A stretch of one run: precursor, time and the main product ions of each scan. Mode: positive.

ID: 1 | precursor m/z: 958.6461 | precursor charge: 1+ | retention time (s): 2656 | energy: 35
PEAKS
'337.242' '7'
'587.461' '11'
'588.449' '4'
'599.526' '21'
'617.483' '100'
'761.299' '7'
$$$$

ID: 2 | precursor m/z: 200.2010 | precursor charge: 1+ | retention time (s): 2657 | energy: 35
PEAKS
'71.082' '10'
'83.097' '4'
'84.986' '4'
'88.033' '100'
'95.119' '3'
'100.056' '6'
'102.065' '78'
'116.093' '33'
'130.155' '13'
'144.190' '7'
'158.176' '5'
'159.022' '9'
$$$$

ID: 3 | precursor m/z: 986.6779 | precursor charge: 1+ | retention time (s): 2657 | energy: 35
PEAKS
'337.360' '12'
'599.453' '34'
'617.456' '100'
$$$$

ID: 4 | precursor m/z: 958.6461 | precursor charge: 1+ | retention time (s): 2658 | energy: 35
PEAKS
'339.359' '12'
'448.175' '10'
'462.513' '14'
'495.392' '10'
'506.736' '10'
'569.502' '15'
'570.572' '34'
'571.908' '21'
'587.362' '42'
'588.539' '100'
'589.471' '35'
'590.515' '24'
'600.723' '12'
'617.426' '26'
'618.626' '74'
'734.506' '10'
'941.034' '12'
'941.640' '12'
$$$$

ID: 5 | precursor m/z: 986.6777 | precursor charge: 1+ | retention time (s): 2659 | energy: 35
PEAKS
'337.337' '15'
'525.615' '3'
'599.608' '34'
'617.478' '100'
$$$$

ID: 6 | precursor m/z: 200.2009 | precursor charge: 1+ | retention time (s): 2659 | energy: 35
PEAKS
'69.034' '4'
'71.002' '8'
'74.098' '14'
'85.029' '4'
'88.061' '100'
'95.114' '4'
'97.089' '3'
'102.077' '90'
'109.086' '3'
'130.156' '15'
'159.037' '14'
$$$$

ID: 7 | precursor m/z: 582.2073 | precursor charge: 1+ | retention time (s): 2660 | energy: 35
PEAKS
'223.155' '4'
'355.097' '14'
'371.038' '100'
'518.765' '12'
$$$$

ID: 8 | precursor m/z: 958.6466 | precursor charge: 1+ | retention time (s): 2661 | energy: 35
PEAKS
'337.262' '7'
'569.480' '3'
'587.455' '10'
'588.472' '4'
'599.538' '23'
'617.421' '100'
'761.438' '7'
$$$$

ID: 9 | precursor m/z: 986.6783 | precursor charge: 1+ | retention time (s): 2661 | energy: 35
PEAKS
'337.301' '15'
'525.532' '4'
'543.597' '3'
'599.483' '38'
'617.462' '100'
$$$$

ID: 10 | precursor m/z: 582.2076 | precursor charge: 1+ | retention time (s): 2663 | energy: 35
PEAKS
'223.078' '3'
'355.030' '17'
'370.915' '100'
'518.760' '13'
$$$$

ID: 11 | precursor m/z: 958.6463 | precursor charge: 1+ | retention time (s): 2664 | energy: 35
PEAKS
'337.336' '7'
'587.447' '9'
'588.470' '3'
'599.442' '25'
'617.440' '100'
'761.281' '6'
$$$$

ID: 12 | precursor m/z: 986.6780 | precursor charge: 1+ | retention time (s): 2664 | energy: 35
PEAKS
'337.376' '13'
'599.470' '37'
'617.476' '100'
$$$$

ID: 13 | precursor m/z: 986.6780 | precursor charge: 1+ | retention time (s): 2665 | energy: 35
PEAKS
'337.288' '16'
'338.281' '5'
'339.401' '3'
'525.635' '3'
'599.464' '33'
'600.621' '29'
'617.488' '100'
'618.516' '68'
$$$$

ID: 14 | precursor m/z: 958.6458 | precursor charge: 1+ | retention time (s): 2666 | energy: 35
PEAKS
'337.369' '7'
'587.464' '7'
'599.524' '24'
'617.489' '100'
'761.324' '8'
$$$$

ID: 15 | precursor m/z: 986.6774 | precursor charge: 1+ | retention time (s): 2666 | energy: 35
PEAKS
'337.331' '14'
'525.465' '3'
'599.453' '39'
'617.423' '100'
$$$$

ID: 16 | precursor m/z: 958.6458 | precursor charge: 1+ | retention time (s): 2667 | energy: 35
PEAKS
'287.250' '10'
'337.392' '30'
'391.477' '8'
'462.474' '9'
'495.651' '12'
'515.771' '16'
'571.542' '8'
'587.808' '15'
'588.496' '48'
'589.457' '26'
'590.641' '21'
'600.213' '40'
'617.388' '20'
'618.042' '47'
'618.646' '100'
'831.510' '8'
'911.964' '14'
'941.410' '10'
$$$$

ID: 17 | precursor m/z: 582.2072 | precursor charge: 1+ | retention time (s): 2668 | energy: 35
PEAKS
'223.061' '5'
'355.049' '15'
'370.937' '100'
'518.818' '11'
$$$$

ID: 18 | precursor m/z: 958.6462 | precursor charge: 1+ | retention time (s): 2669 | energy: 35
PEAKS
'337.327' '7'
'587.487' '8'
'599.579' '24'
'617.460' '100'
'761.287' '8'
$$$$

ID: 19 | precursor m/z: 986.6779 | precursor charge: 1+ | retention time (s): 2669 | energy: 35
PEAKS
'337.328' '13'
'525.573' '4'
'599.469' '36'
'617.468' '100'
$$$$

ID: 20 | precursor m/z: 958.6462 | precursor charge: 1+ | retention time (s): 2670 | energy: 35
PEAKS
'309.339' '27'
'335.341' '12'
'340.321' '15'
'420.989' '26'
'465.391' '20'
'533.017' '14'
'570.723' '19'
'587.400' '68'
'588.619' '100'
'589.812' '71'
'590.582' '29'
'599.599' '18'
'600.339' '53'
'617.287' '32'
'618.468' '96'
'635.602' '14'
'762.357' '19'
'941.598' '24'
$$$$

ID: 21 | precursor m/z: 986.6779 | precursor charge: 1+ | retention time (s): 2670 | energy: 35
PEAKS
'337.262' '17'
'338.248' '4'
'339.342' '3'
'525.507' '4'
'599.447' '36'
'600.630' '16'
'617.480' '100'
'618.597' '45'
$$$$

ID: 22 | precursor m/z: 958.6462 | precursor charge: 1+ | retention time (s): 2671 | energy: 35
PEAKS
'337.251' '7'
'587.464' '5'
'599.507' '23'
'617.485' '100'
'761.493' '5'
$$$$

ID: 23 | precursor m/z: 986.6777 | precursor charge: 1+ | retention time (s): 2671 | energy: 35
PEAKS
'337.328' '15'
'599.519' '39'
'617.577' '100'
$$$$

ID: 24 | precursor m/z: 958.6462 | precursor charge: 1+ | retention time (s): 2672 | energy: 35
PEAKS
'349.682' '7'
'392.375' '7'
'413.358' '7'
'471.799' '10'
'496.666' '8'
'519.293' '7'
'552.493' '11'
'570.673' '20'
'588.034' '36'
'588.855' '13'
'590.715' '15'
'600.540' '26'
'617.600' '32'
'618.524' '100'
'762.324' '8'
'848.596' '18'
'874.701' '13'
'945.063' '15'
$$$$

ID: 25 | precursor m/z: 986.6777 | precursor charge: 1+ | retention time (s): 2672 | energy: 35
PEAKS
'337.315' '18'
'338.305' '6'
'505.472' '3'
'599.506' '36'
'600.495' '34'
'617.555' '100'
'618.527' '79'
$$$$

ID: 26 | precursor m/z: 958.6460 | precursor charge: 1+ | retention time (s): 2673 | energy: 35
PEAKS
'337.374' '6'
'587.487' '6'
'599.518' '25'
'617.497' '100'
'761.487' '5'
$$$$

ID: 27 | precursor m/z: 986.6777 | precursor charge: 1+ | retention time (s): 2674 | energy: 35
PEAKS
'337.362' '13'
'525.502' '4'
'599.462' '35'
'617.476' '100'
$$$$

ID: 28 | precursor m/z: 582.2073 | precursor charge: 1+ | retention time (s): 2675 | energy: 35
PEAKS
'223.118' '5'
'355.150' '17'
'370.951' '100'
'518.874' '10'
$$$$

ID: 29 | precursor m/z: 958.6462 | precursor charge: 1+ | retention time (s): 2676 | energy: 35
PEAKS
'337.356' '6'
'587.393' '5'
'599.446' '23'
'617.450' '100'
'761.471' '6'
$$$$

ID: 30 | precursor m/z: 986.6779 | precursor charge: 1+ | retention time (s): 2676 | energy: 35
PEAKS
'337.272' '15'
'525.587' '3'
'599.602' '38'
'617.493' '100'
$$$$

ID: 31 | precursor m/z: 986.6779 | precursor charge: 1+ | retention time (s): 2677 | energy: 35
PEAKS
'337.254' '15'
'338.338' '4'
'525.558' '3'
'599.491' '35'
'600.584' '19'
'617.510' '100'
'618.591' '40'
$$$$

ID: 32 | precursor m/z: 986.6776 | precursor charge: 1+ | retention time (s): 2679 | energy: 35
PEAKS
'337.294' '15'
'525.499' '4'
'599.472' '40'
'617.484' '100'
$$$$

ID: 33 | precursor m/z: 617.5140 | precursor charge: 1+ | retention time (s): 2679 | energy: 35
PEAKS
'337.316' '6'
'339.394' '7'
'431.384' '3'
'491.528' '3'
'505.352' '8'
'507.512' '5'
'519.374' '7'
'525.525' '19'
'533.501' '6'
'543.549' '17'
'547.434' '3'
'561.527' '6'
'581.558' '3'
'599.478' '100'
$$$$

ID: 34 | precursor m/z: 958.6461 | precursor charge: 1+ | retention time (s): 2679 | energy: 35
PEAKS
'337.370' '23'
'446.285' '19'
'503.306' '18'
'538.836' '16'
'544.482' '13'
'587.438' '89'
'588.473' '23'
'589.460' '50'
'590.657' '41'
'600.070' '20'
'617.830' '100'
'618.629' '69'
'680.655' '12'
'761.744' '14'
'900.701' '13'
'909.485' '14'
'930.082' '14'
'941.124' '13'
$$$$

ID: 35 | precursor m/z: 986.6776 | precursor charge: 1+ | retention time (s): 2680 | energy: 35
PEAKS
'337.324' '17'
'338.393' '6'
'339.397' '3'
'599.533' '38'
'600.565' '28'
'617.505' '100'
'618.476' '77'
$$$$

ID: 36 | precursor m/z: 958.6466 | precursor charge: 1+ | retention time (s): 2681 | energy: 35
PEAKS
'337.393' '6'
'587.500' '5'
'599.581' '23'
'617.489' '100'
'761.193' '8'
$$$$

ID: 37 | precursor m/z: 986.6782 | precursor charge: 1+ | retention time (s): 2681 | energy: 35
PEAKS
'337.353' '14'
'599.537' '40'
'617.507' '100'
$$$$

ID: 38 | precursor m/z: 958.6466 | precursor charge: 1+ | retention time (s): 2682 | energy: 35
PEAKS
'464.815' '10'
'468.695' '14'
'506.381' '11'
'520.660' '14'
'569.870' '21'
'571.654' '13'
'587.868' '59'
'588.578' '42'
'589.462' '11'
'590.663' '22'
'599.688' '43'
'617.710' '87'
'618.559' '100'
'681.327' '9'
'777.506' '16'
'823.356' '16'
'858.627' '16'
'896.559' '17'
$$$$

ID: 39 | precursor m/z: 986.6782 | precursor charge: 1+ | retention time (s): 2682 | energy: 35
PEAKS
'337.278' '20'
'338.345' '6'
'525.422' '4'
'599.513' '36'
'600.483' '25'
'617.514' '100'
'618.459' '62'
$$$$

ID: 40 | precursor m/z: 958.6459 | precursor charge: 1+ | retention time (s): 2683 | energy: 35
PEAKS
'337.318' '7'
'587.449' '5'
'599.489' '23'
'617.429' '100'
'761.252' '7'
$$$$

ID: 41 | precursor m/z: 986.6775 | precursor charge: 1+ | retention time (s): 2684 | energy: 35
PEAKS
'337.300' '14'
'599.463' '35'
'617.495' '100'
$$$$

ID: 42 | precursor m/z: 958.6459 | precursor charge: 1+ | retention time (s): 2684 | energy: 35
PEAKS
'336.226' '7'
'337.161' '22'
'363.280' '6'
'451.747' '6'
'545.597' '6'
'569.575' '7'
'587.617' '15'
'588.688' '13'
'590.750' '19'
'599.653' '26'
'600.617' '7'
'617.668' '65'
'618.704' '100'
'744.078' '16'
'841.324' '8'
'874.130' '6'
'940.668' '8'
'941.532' '8'
$$$$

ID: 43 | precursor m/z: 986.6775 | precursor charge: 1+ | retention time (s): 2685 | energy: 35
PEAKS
'337.314' '15'
'338.380' '3'
'525.476' '3'
'599.499' '32'
'600.546' '12'
'617.485' '100'
'618.462' '35'
$$$$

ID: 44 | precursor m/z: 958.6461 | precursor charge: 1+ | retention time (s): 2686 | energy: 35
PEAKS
'337.288' '7'
'587.485' '4'
'599.463' '23'
'617.417' '100'
'761.434' '6'
$$$$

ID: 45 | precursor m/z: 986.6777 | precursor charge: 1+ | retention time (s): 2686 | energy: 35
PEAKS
'337.304' '13'
'525.457' '4'
'599.453' '38'
'617.464' '100'
$$$$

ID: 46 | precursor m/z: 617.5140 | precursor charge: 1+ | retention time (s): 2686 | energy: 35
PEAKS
'335.358' '5'
'339.306' '6'
'491.470' '5'
'505.502' '7'
'507.594' '5'
'519.483' '9'
'525.598' '22'
'533.429' '9'
'543.489' '18'
'547.556' '3'
'561.510' '6'
'581.627' '3'
'599.465' '100'
$$$$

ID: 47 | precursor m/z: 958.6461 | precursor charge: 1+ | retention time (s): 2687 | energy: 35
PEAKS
'311.310' '17'
'336.093' '8'
'353.358' '8'
'473.365' '9'
'569.092' '7'
'570.463' '14'
'572.367' '7'
'587.532' '37'
'588.577' '39'
'589.482' '39'
'599.380' '10'
'600.524' '30'
'617.635' '67'
'618.557' '100'
'630.185' '8'
'763.101' '8'
'780.279' '13'
'877.839' '8'
$$$$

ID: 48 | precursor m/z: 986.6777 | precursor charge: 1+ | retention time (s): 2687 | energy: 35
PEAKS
'337.296' '19'
'338.292' '6'
'519.500' '3'
'525.503' '4'
'599.499' '39'
'600.615' '28'
'617.503' '100'
'618.519' '70'
$$$$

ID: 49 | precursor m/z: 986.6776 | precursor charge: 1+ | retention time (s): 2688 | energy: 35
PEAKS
'337.273' '12'
'599.465' '35'
'617.462' '100'
$$$$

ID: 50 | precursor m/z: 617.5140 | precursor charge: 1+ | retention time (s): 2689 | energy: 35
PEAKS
'335.226' '5'
'337.388' '7'
'339.331' '6'
'431.439' '3'
'491.430' '5'
'505.392' '8'
'507.467' '4'
'519.479' '9'
'525.551' '22'
'533.518' '9'
'543.416' '18'
'561.583' '6'
'581.437' '4'
'599.423' '100'
$$$$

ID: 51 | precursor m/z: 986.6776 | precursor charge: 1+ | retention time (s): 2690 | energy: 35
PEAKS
'337.318' '16'
'525.467' '3'
'599.483' '37'
'600.553' '15'
'617.463' '100'
'618.495' '35'
$$$$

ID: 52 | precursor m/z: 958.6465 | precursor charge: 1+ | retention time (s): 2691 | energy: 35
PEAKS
'337.322' '7'
'587.446' '4'
'599.475' '23'
'617.445' '100'
'761.270' '7'
$$$$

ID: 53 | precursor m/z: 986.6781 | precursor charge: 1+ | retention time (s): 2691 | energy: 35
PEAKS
'337.283' '14'
'599.429' '37'
'617.498' '100'
$$$$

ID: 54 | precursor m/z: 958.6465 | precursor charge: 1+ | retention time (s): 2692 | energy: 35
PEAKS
'337.246' '15'
'338.355' '9'
'431.421' '13'
'475.465' '10'
'569.403' '14'
'571.278' '11'
'588.026' '77'
'589.025' '37'
'589.825' '77'
'600.052' '49'
'617.519' '49'
'618.624' '100'
'762.361' '11'
'874.291' '17'
'877.926' '14'
'883.663' '15'
'940.069' '13'
'941.581' '15'
$$$$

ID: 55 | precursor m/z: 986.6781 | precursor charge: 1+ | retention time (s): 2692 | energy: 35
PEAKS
'337.359' '16'
'338.297' '5'
'525.491' '3'
'599.505' '35'
'600.515' '24'
'617.514' '100'
'618.488' '56'
$$$$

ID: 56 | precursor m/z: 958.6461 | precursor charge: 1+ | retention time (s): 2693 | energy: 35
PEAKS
'337.303' '6'
'599.449' '23'
'617.457' '100'
'761.209' '8'
$$$$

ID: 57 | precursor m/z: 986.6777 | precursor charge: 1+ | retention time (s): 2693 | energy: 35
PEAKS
'337.244' '13'
'525.580' '4'
'599.460' '39'
'617.442' '100'
$$$$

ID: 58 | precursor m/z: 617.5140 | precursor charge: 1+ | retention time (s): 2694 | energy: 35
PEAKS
'335.400' '4'
'337.418' '6'
'491.509' '6'
'505.505' '8'
'507.477' '4'
'515.483' '3'
'519.486' '9'
'525.566' '22'
'533.445' '8'
'543.479' '19'
'547.575' '4'
'559.427' '3'
'561.491' '5'
'581.507' '4'
'599.476' '100'
$$$$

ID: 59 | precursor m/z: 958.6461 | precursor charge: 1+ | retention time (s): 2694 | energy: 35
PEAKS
'311.383' '9'
'336.199' '8'
'337.231' '8'
'518.443' '8'
'534.568' '8'
'569.458' '10'
'570.349' '17'
'571.398' '24'
'587.154' '51'
'587.817' '22'
'588.660' '29'
'589.596' '21'
'599.717' '14'
'600.625' '47'
'617.833' '82'
'618.587' '100'
'762.574' '9'
'913.348' '8'
$$$$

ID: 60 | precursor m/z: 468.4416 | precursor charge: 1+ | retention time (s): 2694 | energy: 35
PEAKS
'311.389' '24'
'328.288' '10'
'368.383' '100'
'412.321' '5'
$$$$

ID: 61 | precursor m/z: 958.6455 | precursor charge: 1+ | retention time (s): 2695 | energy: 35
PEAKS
'337.380' '5'
'599.482' '22'
'617.478' '100'
'761.330' '7'
$$$$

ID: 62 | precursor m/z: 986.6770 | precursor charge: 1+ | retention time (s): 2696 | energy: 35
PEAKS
'337.298' '13'
'599.455' '38'
'617.439' '100'
$$$$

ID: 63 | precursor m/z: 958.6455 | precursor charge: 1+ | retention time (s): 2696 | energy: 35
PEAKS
'411.347' '21'
'481.411' '16'
'495.132' '15'
'496.444' '12'
'520.176' '12'
'571.419' '30'
'572.499' '36'
'588.064' '43'
'588.723' '53'
'589.797' '40'
'590.622' '16'
'600.343' '43'
'617.651' '28'
'618.617' '100'
'704.981' '27'
'715.495' '26'
'859.390' '28'
'913.188' '41'
$$$$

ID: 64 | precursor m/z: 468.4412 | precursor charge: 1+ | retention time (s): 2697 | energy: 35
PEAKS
'311.381' '20'
'328.379' '10'
'368.409' '100'
'412.367' '4'
'423.279' '4'
$$$$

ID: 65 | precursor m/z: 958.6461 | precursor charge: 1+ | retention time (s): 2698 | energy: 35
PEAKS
'337.259' '7'
'587.478' '3'
'599.480' '24'
'617.412' '100'
'761.372' '7'
$$$$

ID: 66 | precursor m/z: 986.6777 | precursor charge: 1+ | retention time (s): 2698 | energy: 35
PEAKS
'337.359' '15'
'525.457' '4'
'599.466' '39'
'617.463' '100'
$$$$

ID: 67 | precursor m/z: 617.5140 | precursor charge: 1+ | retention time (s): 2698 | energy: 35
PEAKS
'335.376' '5'
'337.370' '6'
'339.422' '6'
'491.465' '3'
'501.493' '3'
'505.505' '7'
'507.528' '5'
'519.534' '7'
'525.488' '22'
'533.354' '8'
'543.519' '19'
'547.504' '5'
'561.561' '6'
'581.532' '4'
'599.436' '100'
$$$$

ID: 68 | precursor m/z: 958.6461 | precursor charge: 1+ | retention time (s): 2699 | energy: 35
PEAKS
'491.448' '10'
'513.511' '7'
'533.378' '7'
'571.523' '9'
'587.521' '12'
'588.616' '27'
'590.264' '13'
'600.600' '42'
'617.901' '13'
'618.706' '100'
'681.330' '13'
'732.421' '9'
'761.223' '6'
'762.107' '9'
'861.415' '12'
'897.177' '19'
'915.342' '10'
'941.541' '16'
$$$$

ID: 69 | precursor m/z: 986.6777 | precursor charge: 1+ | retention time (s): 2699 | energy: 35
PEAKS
'337.297' '13'
'339.374' '3'
'525.472' '4'
'599.452' '35'
'600.564' '12'
'617.460' '100'
'618.576' '40'
$$$$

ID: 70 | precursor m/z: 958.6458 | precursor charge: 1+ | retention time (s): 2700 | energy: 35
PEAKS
'337.324' '7'
'587.508' '3'
'599.492' '25'
'617.467' '100'
'761.319' '7'
$$$$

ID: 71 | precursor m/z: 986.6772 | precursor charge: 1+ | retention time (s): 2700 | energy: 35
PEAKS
'337.345' '16'
'599.489' '41'
'617.497' '100'
$$$$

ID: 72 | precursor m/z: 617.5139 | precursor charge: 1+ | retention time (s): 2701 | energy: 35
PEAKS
'335.404' '4'
'337.348' '6'
'339.375' '6'
'491.498' '5'
'505.445' '8'
'507.506' '4'
'519.483' '9'
'525.498' '21'
'533.453' '7'
'543.428' '17'
'547.570' '3'
'561.570' '6'
'581.489' '4'
'599.489' '100'
$$$$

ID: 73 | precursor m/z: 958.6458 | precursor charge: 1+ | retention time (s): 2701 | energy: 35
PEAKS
'309.362' '6'
'336.385' '11'
'526.677' '8'
'569.502' '23'
'572.268' '7'
'587.532' '19'
'588.622' '16'
'590.488' '26'
'599.657' '23'
'600.576' '33'
'617.494' '24'
'618.466' '100'
'661.770' '7'
'717.744' '5'
'762.281' '8'
'778.560' '14'
'922.956' '5'
'941.603' '7'
$$$$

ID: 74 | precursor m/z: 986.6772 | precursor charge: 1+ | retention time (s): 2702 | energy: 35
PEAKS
'337.257' '16'
'599.479' '35'
'600.537' '14'
'617.518' '100'
'618.603' '35'
$$$$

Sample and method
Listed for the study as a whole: Physcomitrium patens, blank sample
Instrument: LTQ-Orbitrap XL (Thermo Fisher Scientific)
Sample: strain: Gransden; organism: Physcomitrium patens; tissue: gametophore; treatment: 34S treatment
Study: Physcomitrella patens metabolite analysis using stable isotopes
